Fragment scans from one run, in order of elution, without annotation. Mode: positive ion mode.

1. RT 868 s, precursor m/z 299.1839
[81.070, 34%]
[93.069, 37%]
[95.084, 28%]
[105.069, 31%]
[107.084, 28%]
[119.085, 48%]
[121.101, 42%]
[131.088, 18%]
[133.099, 25%]
[143.084, 14%]
[145.100, 65%]
[147.118, 20%]
[157.100, 22%]
[159.116, 100%]
[161.132, 20%]
[169.103, 76%]
[173.129, 18%]
[183.119, 26%]
[187.147, 19%]
[197.133, 36%]
[199.145, 19%]
[207.117, 23%]
[209.129, 15%]
[211.150, 44%]
[213.165, 14%]
[221.132, 27%]
[223.146, 51%]
[225.125, 36%]
[225.161, 37%]
[226.162, 14%]
[239.148, 24%]
[243.168, 29%]
[253.197, 47%]
[263.179, 26%]
[271.206, 16%]
[281.184, 29%]

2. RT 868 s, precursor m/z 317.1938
[81.069, 100%]
[93.069, 28%]
[95.086, 60%]
[105.070, 33%]
[107.085, 25%]
[109.101, 27%]
[111.044, 17%]
[111.080, 18%]
[113.022, 21%]
[119.086, 55%]
[121.101, 50%]
[133.100, 25%]
[135.116, 20%]
[137.059, 69%]
[145.100, 57%]
[147.119, 22%]
[157.102, 39%]
[159.117, 100%]
[161.133, 29%]
[169.101, 70%]
[183.118, 17%]
[187.146, 32%]
[189.164, 100%]
[197.132, 31%]
[207.114, 19%]
[211.148, 74%]
[221.133, 31%]
[223.147, 43%]
[225.127, 77%]
[239.142, 26%]
[243.174, 29%]
[253.193, 54%]
[263.179, 50%]
[264.181, 20%]
[271.206, 31%]
[281.193, 29%]

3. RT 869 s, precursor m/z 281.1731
[169.100, 47%]
[170.113, 7%]
[171.115, 10%]
[181.105, 8%]
[183.112, 19%]
[185.095, 10%]
[193.117, 6%]
[194.102, 6%]
[195.072, 13%]
[195.117, 9%]
[197.130, 22%]
[206.110, 10%]
[207.115, 23%]
[208.123, 13%]
[209.092, 13%]
[209.121, 16%]
[210.136, 11%]
[211.120, 11%]
[211.150, 27%]
[221.135, 25%]
[223.150, 22%]
[224.141, 16%]
[225.126, 100%]
[226.128, 19%]
[233.128, 11%]
[235.147, 8%]
[237.184, 5%]
[238.157, 5%]
[239.143, 5%]
[248.154, 14%]
[251.147, 6%]
[253.194, 13%]
[263.177, 24%]
[266.171, 9%]

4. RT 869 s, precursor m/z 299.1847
[81.068, 34%]
[93.070, 31%]
[95.084, 53%]
[105.068, 46%]
[107.086, 35%]
[109.099, 17%]
[119.085, 48%]
[121.101, 40%]
[131.085, 17%]
[137.061, 25%]
[145.100, 97%]
[147.114, 27%]
[157.099, 42%]
[159.116, 100%]
[160.116, 25%]
[169.100, 77%]
[171.115, 16%]
[173.133, 24%]
[183.114, 30%]
[185.130, 21%]
[187.146, 19%]
[197.129, 60%]
[199.147, 30%]
[201.162, 25%]
[207.113, 18%]
[209.128, 17%]
[211.145, 55%]
[213.158, 16%]
[221.135, 39%]
[223.147, 52%]
[225.126, 56%]
[239.143, 42%]
[243.173, 29%]
[253.194, 81%]
[263.178, 42%]
[281.190, 25%]

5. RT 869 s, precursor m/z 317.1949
[81.070, 79%]
[93.069, 30%]
[95.086, 45%]
[105.069, 32%]
[107.085, 22%]
[109.102, 20%]
[113.022, 15%]
[119.085, 54%]
[121.101, 37%]
[131.086, 14%]
[133.099, 19%]
[137.059, 68%]
[145.099, 58%]
[147.116, 17%]
[157.100, 29%]
[159.117, 100%]
[160.120, 18%]
[169.100, 69%]
[183.118, 15%]
[187.147, 26%]
[189.163, 85%]
[197.132, 27%]
[201.163, 15%]
[207.115, 19%]
[211.147, 78%]
[212.150, 14%]
[221.132, 37%]
[223.148, 35%]
[225.127, 70%]
[239.143, 20%]
[243.171, 25%]
[253.196, 53%]
[263.179, 46%]
[271.204, 35%]
[281.188, 26%]
[299.197, 14%]

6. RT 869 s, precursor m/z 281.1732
[69.068, 6%]
[71.047, 6%]
[85.060, 8%]
[155.084, 6%]
[169.099, 60%]
[170.105, 6%]
[181.100, 15%]
[183.118, 11%]
[185.099, 9%]
[193.093, 10%]
[195.116, 7%]
[195.168, 7%]
[197.122, 18%]
[206.110, 10%]
[207.118, 29%]
[208.119, 11%]
[209.093, 10%]
[209.135, 14%]
[210.106, 18%]
[211.109, 8%]
[211.148, 24%]
[221.131, 41%]
[222.137, 13%]
[223.147, 41%]
[224.165, 6%]
[225.127, 100%]
[226.129, 10%]
[233.130, 8%]
[234.133, 7%]
[239.144, 8%]
[248.156, 9%]
[251.145, 7%]
[253.189, 7%]
[253.254, 7%]
[263.178, 29%]
[264.188, 9%]

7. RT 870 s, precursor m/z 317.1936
[81.070, 70%]
[93.071, 20%]
[95.085, 46%]
[105.069, 24%]
[107.085, 25%]
[109.064, 13%]
[109.100, 23%]
[113.023, 17%]
[119.086, 51%]
[121.101, 29%]
[133.099, 19%]
[137.059, 61%]
[145.101, 55%]
[147.116, 16%]
[157.101, 23%]
[159.117, 100%]
[160.119, 14%]
[161.130, 16%]
[169.101, 69%]
[183.117, 21%]
[187.147, 23%]
[189.163, 71%]
[197.132, 27%]
[201.163, 17%]
[207.116, 17%]
[211.148, 65%]
[221.132, 32%]
[223.147, 37%]
[225.128, 67%]
[239.141, 18%]
[243.174, 24%]
[253.195, 61%]
[263.180, 49%]
[271.203, 27%]
[281.189, 27%]
[299.200, 17%]

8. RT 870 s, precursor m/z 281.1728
[71.075, 7%]
[155.087, 6%]
[169.102, 51%]
[170.101, 10%]
[181.102, 7%]
[183.120, 12%]
[185.097, 7%]
[193.099, 9%]
[195.113, 12%]
[197.098, 6%]
[197.132, 14%]
[206.108, 7%]
[207.117, 28%]
[208.122, 8%]
[209.094, 15%]
[209.128, 13%]
[210.144, 7%]
[211.145, 23%]
[212.149, 5%]
[219.123, 5%]
[221.132, 44%]
[222.131, 6%]
[223.150, 23%]
[224.119, 6%]
[224.155, 6%]
[225.127, 100%]
[226.131, 12%]
[233.137, 8%]
[239.147, 11%]
[240.149, 5%]
[248.153, 8%]
[251.144, 10%]
[253.194, 13%]
[263.179, 18%]
[264.179, 5%]
[266.176, 6%]

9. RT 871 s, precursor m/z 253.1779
[95.084, 4%]
[133.100, 4%]
[155.085, 6%]
[157.098, 4%]
[169.100, 100%]
[170.106, 17%]
[182.109, 4%]
[183.115, 12%]
[196.124, 6%]
[197.133, 18%]
[198.134, 4%]
[211.149, 48%]
[212.149, 13%]

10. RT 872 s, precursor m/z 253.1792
[156.099, 3%]
[157.101, 5%]
[169.099, 100%]
[170.107, 7%]
[171.076, 5%]
[182.106, 5%]
[183.113, 7%]
[196.093, 3%]
[197.132, 12%]
[197.175, 4%]
[198.138, 7%]
[209.184, 3%]
[211.147, 60%]
[212.152, 9%]

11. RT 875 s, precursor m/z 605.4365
[95.085, 7%]
[97.103, 9%]
[109.100, 15%]
[119.083, 7%]
[121.101, 15%]
[123.119, 5%]
[135.115, 15%]
[139.075, 5%]
[143.100, 5%]
[145.102, 6%]
[149.133, 24%]
[173.133, 21%]
[191.180, 7%]
[229.193, 10%]
[249.174, 6%]
[255.242, 10%]
[257.224, 15%]
[258.273, 6%]
[265.196, 5%]
[283.221, 6%]
[285.226, 7%]
[286.234, 7%]
[287.204, 7%]
[287.239, 6%]
[289.221, 6%]
[301.220, 16%]
[303.231, 100%]
[304.233, 24%]
[305.226, 7%]
[317.242, 6%]
[383.281, 5%]
[477.375, 7%]
[541.433, 5%]
[569.437, 6%]
[587.434, 6%]
[588.445, 6%]

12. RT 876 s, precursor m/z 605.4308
[81.071, 12%]
[95.084, 14%]
[109.101, 10%]
[119.086, 10%]
[121.102, 16%]
[135.113, 7%]
[149.135, 19%]
[159.115, 7%]
[163.144, 11%]
[173.135, 27%]
[175.145, 6%]
[185.133, 5%]
[189.161, 7%]
[191.179, 6%]
[207.131, 7%]
[221.147, 5%]
[227.180, 10%]
[229.203, 8%]
[255.213, 6%]
[257.223, 17%]
[258.232, 5%]
[267.209, 8%]
[283.208, 5%]
[285.220, 7%]
[287.201, 5%]
[290.216, 6%]
[301.220, 15%]
[303.230, 100%]
[304.235, 18%]
[305.259, 6%]
[317.229, 6%]
[329.237, 6%]
[477.379, 6%]
[478.356, 6%]
[551.412, 6%]
[569.446, 7%]

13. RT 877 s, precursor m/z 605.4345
[81.075, 9%]
[95.084, 11%]
[109.102, 8%]
[119.084, 13%]
[121.100, 20%]
[123.118, 9%]
[133.096, 7%]
[135.112, 15%]
[137.119, 6%]
[149.133, 28%]
[159.117, 11%]
[167.114, 8%]
[173.130, 41%]
[174.152, 7%]
[187.144, 8%]
[188.150, 6%]
[227.180, 7%]
[229.196, 12%]
[230.205, 7%]
[243.204, 7%]
[257.230, 12%]
[265.188, 8%]
[283.198, 7%]
[285.228, 10%]
[287.204, 6%]
[289.221, 6%]
[289.255, 7%]
[297.215, 6%]
[301.218, 38%]
[303.233, 100%]
[304.236, 26%]
[383.302, 6%]
[559.438, 11%]
[559.506, 8%]
[587.478, 10%]
[588.446, 10%]

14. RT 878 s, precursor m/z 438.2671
[81.070, 9%]
[120.094, 8%]
[121.099, 16%]
[135.113, 8%]
[137.055, 13%]
[139.077, 15%]
[145.100, 7%]
[157.093, 10%]
[159.115, 55%]
[160.120, 11%]
[163.148, 8%]
[187.150, 10%]
[189.163, 100%]
[190.168, 18%]
[197.135, 8%]
[209.133, 44%]
[211.147, 16%]
[213.162, 8%]
[221.148, 10%]
[223.151, 18%]
[225.123, 12%]
[225.161, 16%]
[253.201, 9%]
[263.179, 17%]
[264.188, 9%]
[265.197, 25%]
[266.205, 7%]
[271.202, 9%]
[281.187, 21%]
[283.202, 23%]
[284.202, 11%]
[299.207, 19%]
[300.213, 14%]
[301.219, 25%]
[302.220, 10%]
[339.195, 13%]

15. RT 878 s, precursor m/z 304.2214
[67.055, 11%]
[69.069, 7%]
[71.052, 5%]
[79.055, 13%]
[81.069, 53%]
[82.074, 10%]
[91.055, 8%]
[93.070, 68%]
[94.074, 10%]
[95.046, 5%]
[95.086, 48%]
[97.101, 8%]
[105.071, 15%]
[107.086, 68%]
[108.089, 9%]
[109.100, 32%]
[111.080, 6%]
[119.085, 10%]
[121.100, 100%]
[122.106, 15%]
[123.114, 7%]
[133.100, 12%]
[135.116, 34%]
[136.127, 5%]
[147.115, 16%]
[149.133, 70%]
[159.117, 15%]
[161.131, 13%]
[163.149, 12%]
[173.128, 14%]
[175.152, 6%]
[177.167, 8%]
[187.148, 6%]
[201.160, 10%]
[229.196, 20%]
[257.229, 17%]

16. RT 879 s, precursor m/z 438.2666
[81.069, 11%]
[95.084, 7%]
[119.085, 6%]
[121.101, 13%]
[137.060, 7%]
[139.075, 20%]
[145.102, 5%]
[147.117, 8%]
[157.096, 5%]
[159.119, 19%]
[187.148, 8%]
[189.165, 100%]
[190.169, 14%]
[195.140, 7%]
[197.127, 5%]
[209.132, 27%]
[210.137, 12%]
[211.148, 13%]
[213.164, 6%]
[223.148, 23%]
[225.165, 9%]
[227.180, 7%]
[254.200, 6%]
[265.195, 28%]
[266.198, 7%]
[266.235, 7%]
[281.189, 7%]
[282.190, 5%]
[283.207, 36%]
[283.254, 12%]
[284.207, 7%]
[299.192, 6%]
[300.213, 8%]
[301.213, 40%]
[302.223, 12%]
[339.189, 8%]

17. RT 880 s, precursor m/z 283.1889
[145.101, 5%]
[155.086, 7%]
[157.103, 8%]
[169.100, 22%]
[169.130, 7%]
[171.169, 5%]
[179.088, 12%]
[180.096, 9%]
[181.103, 8%]
[183.117, 14%]
[185.128, 7%]
[185.155, 6%]
[194.106, 12%]
[195.116, 48%]
[196.120, 9%]
[197.132, 13%]
[199.113, 8%]
[199.145, 11%]
[207.114, 6%]
[208.150, 7%]
[209.130, 98%]
[210.137, 40%]
[211.149, 14%]
[212.149, 5%]
[213.162, 14%]
[223.147, 100%]
[224.149, 23%]
[225.159, 11%]
[226.158, 7%]
[226.210, 5%]
[227.140, 10%]
[235.154, 5%]
[253.211, 5%]
[263.181, 6%]
[265.195, 22%]
[266.195, 6%]

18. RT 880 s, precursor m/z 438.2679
[81.068, 5%]
[109.100, 5%]
[119.088, 6%]
[121.099, 11%]
[133.101, 4%]
[139.076, 22%]
[145.100, 4%]
[147.124, 4%]
[157.084, 7%]
[159.116, 35%]
[160.121, 5%]
[163.146, 5%]
[173.130, 5%]
[187.146, 8%]
[189.163, 100%]
[190.168, 15%]
[193.122, 4%]
[195.117, 6%]
[196.120, 5%]
[209.131, 41%]
[210.142, 8%]
[211.150, 8%]
[213.162, 10%]
[223.148, 20%]
[224.162, 4%]
[225.162, 8%]
[227.179, 5%]
[255.217, 5%]
[265.195, 38%]
[266.197, 12%]
[281.188, 4%]
[283.203, 39%]
[284.211, 5%]
[301.217, 31%]
[302.215, 11%]
[319.229, 5%]

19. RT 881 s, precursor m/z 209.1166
[154.071, 6%]
[165.071, 6%]
[166.082, 5%]
[167.092, 7%]
[169.101, 17%]
[170.107, 4%]
[179.085, 100%]
[180.092, 17%]
[181.099, 3%]
[193.100, 14%]
[194.108, 39%]
[195.117, 8%]

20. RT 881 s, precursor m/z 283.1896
[155.089, 3%]
[157.100, 5%]
[159.116, 2%]
[167.086, 2%]
[169.101, 20%]
[171.115, 5%]
[173.131, 2%]
[179.083, 7%]
[181.102, 5%]
[182.106, 3%]
[183.113, 8%]
[184.120, 2%]
[185.131, 5%]
[193.097, 4%]
[194.110, 13%]
[195.116, 36%]
[196.122, 6%]
[197.131, 5%]
[199.146, 5%]
[208.126, 7%]
[209.131, 100%]
[210.138, 31%]
[211.148, 9%]
[213.161, 11%]
[214.163, 2%]
[223.148, 96%]
[224.153, 14%]
[225.161, 13%]
[226.133, 2%]
[226.182, 2%]
[227.144, 9%]
[235.132, 2%]
[236.151, 2%]
[255.212, 3%]
[265.192, 16%]
[266.194, 5%]

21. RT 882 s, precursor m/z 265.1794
[69.070, 9%]
[154.096, 5%]
[155.086, 19%]
[169.098, 14%]
[171.114, 9%]
[179.084, 15%]
[181.099, 19%]
[182.105, 10%]
[183.123, 14%]
[184.104, 5%]
[193.100, 8%]
[194.107, 22%]
[195.117, 43%]
[196.114, 14%]
[197.132, 15%]
[207.119, 12%]
[208.120, 13%]
[208.157, 7%]
[209.132, 88%]
[210.141, 44%]
[211.145, 9%]
[212.179, 5%]
[219.124, 5%]
[221.131, 16%]
[223.148, 100%]
[224.153, 22%]
[233.127, 5%]
[250.173, 6%]

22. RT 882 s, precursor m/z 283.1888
[143.081, 2%]
[145.102, 4%]
[155.083, 5%]
[157.102, 8%]
[158.105, 2%]
[169.101, 21%]
[170.103, 3%]
[171.116, 4%]
[179.087, 8%]
[180.090, 5%]
[181.099, 6%]
[182.106, 3%]
[183.120, 7%]
[185.131, 7%]
[193.100, 4%]
[194.110, 10%]
[195.116, 30%]
[196.120, 7%]
[197.133, 6%]
[199.148, 6%]
[208.124, 4%]
[209.132, 100%]
[210.138, 35%]
[211.144, 10%]
[212.150, 2%]
[213.166, 9%]
[223.148, 94%]
[224.152, 17%]
[225.160, 8%]
[227.146, 5%]
[235.142, 2%]
[237.159, 3%]
[250.174, 2%]
[255.202, 2%]
[265.196, 13%]
[266.198, 3%]

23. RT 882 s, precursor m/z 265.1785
[67.048, 3%]
[69.068, 5%]
[143.083, 3%]
[145.097, 5%]
[155.089, 9%]
[156.068, 4%]
[165.068, 3%]
[167.091, 9%]
[169.100, 7%]
[170.106, 6%]
[171.125, 9%]
[179.083, 13%]
[180.098, 9%]
[181.095, 17%]
[183.121, 10%]
[193.104, 6%]
[194.110, 17%]
[195.115, 44%]
[196.118, 6%]
[197.130, 8%]
[198.149, 4%]
[208.127, 8%]
[209.131, 69%]
[210.140, 25%]
[210.195, 4%]
[211.143, 4%]
[221.125, 5%]
[223.147, 100%]
[224.149, 20%]
[235.157, 3%]
[237.167, 6%]
[248.151, 3%]
[250.166, 6%]

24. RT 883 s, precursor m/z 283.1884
[69.070, 2%]
[143.088, 2%]
[155.087, 6%]
[157.102, 3%]
[165.073, 2%]
[169.100, 19%]
[170.109, 3%]
[171.115, 6%]
[179.088, 7%]
[180.095, 3%]
[181.102, 6%]
[182.107, 3%]
[183.114, 9%]
[185.128, 5%]
[193.103, 6%]
[194.108, 15%]
[195.115, 44%]
[196.122, 5%]
[197.134, 4%]
[199.148, 4%]
[208.123, 6%]
[209.132, 97%]
[210.137, 34%]
[211.147, 10%]
[213.165, 8%]
[214.167, 2%]
[223.149, 100%]
[224.150, 16%]
[225.166, 12%]
[227.146, 6%]
[235.148, 2%]
[237.164, 3%]
[250.176, 2%]
[255.215, 2%]
[265.196, 13%]
[266.200, 4%]

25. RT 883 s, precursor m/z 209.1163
[154.084, 3%]
[156.098, 4%]
[163.167, 2%]
[165.071, 6%]
[166.078, 4%]
[167.081, 7%]
[168.090, 2%]
[169.100, 19%]
[178.077, 2%]
[179.084, 100%]
[180.091, 15%]
[181.101, 6%]
[193.099, 13%]
[194.110, 27%]
[194.201, 2%]
[195.114, 7%]
[207.120, 3%]

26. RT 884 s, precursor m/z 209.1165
[152.047, 2%]
[154.090, 2%]
[165.071, 7%]
[166.074, 3%]
[166.138, 2%]
[167.087, 6%]
[169.100, 17%]
[178.082, 3%]
[179.086, 100%]
[180.092, 14%]
[181.100, 12%]
[193.103, 9%]
[194.109, 41%]
[194.209, 2%]
[195.113, 7%]

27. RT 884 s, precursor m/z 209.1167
[128.059, 2%]
[154.079, 2%]
[165.072, 6%]
[166.077, 5%]
[167.082, 5%]
[169.101, 23%]
[179.086, 100%]
[180.089, 18%]
[181.101, 7%]
[193.100, 9%]
[194.108, 33%]
[195.113, 11%]

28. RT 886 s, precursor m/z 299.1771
[81.068, 21%]
[91.055, 12%]
[93.071, 24%]
[95.085, 30%]
[105.069, 43%]
[107.085, 33%]
[109.101, 14%]
[119.085, 44%]
[121.100, 55%]
[131.089, 12%]
[133.101, 28%]
[135.115, 12%]
[143.084, 19%]
[145.101, 55%]
[147.117, 22%]
[155.086, 12%]
[157.103, 37%]
[159.116, 100%]
[169.101, 30%]
[171.117, 36%]
[173.132, 34%]
[183.119, 13%]
[185.134, 20%]
[195.115, 17%]
[197.128, 21%]
[199.146, 18%]
[209.133, 64%]
[211.145, 25%]
[213.164, 22%]
[221.128, 17%]
[223.145, 71%]
[225.162, 34%]
[227.180, 65%]
[253.199, 17%]
[255.208, 12%]
[281.196, 14%]

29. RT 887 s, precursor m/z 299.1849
[81.068, 16%]
[93.068, 22%]
[95.086, 17%]
[105.070, 28%]
[107.087, 24%]
[109.099, 14%]
[119.084, 36%]
[121.101, 29%]
[131.086, 19%]
[133.099, 12%]
[145.100, 48%]
[147.122, 15%]
[157.103, 44%]
[159.116, 100%]
[169.101, 34%]
[171.114, 28%]
[173.130, 16%]
[183.118, 13%]
[185.134, 15%]
[187.146, 14%]
[191.103, 11%]
[197.133, 23%]
[199.149, 18%]
[209.131, 41%]
[210.138, 12%]
[211.148, 44%]
[213.162, 24%]
[223.147, 55%]
[225.162, 45%]
[226.129, 11%]
[227.176, 34%]
[239.141, 13%]
[245.155, 11%]
[253.196, 25%]
[263.184, 12%]
[281.194, 10%]

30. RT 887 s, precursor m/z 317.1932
[81.069, 59%]
[93.070, 19%]
[95.085, 26%]
[105.070, 27%]
[107.084, 16%]
[109.101, 13%]
[119.085, 42%]
[121.101, 42%]
[133.100, 20%]
[137.060, 18%]
[139.074, 24%]
[145.100, 32%]
[147.117, 14%]
[157.100, 17%]
[159.116, 92%]
[161.132, 12%]
[169.100, 33%]
[171.115, 16%]
[185.131, 13%]
[187.147, 23%]
[189.163, 100%]
[195.117, 17%]
[197.133, 13%]
[209.132, 75%]
[210.142, 15%]
[211.148, 31%]
[213.161, 14%]
[223.146, 67%]
[225.125, 23%]
[225.155, 17%]
[227.179, 17%]
[253.194, 18%]
[263.180, 15%]
[265.197, 17%]
[281.189, 12%]
[301.221, 13%]

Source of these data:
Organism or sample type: Eremophila conglomerata
Instrument: micrOTOF-Q II
Sample: setting: eremean; material: leaf extract; phylogenetic clade: h12
Title: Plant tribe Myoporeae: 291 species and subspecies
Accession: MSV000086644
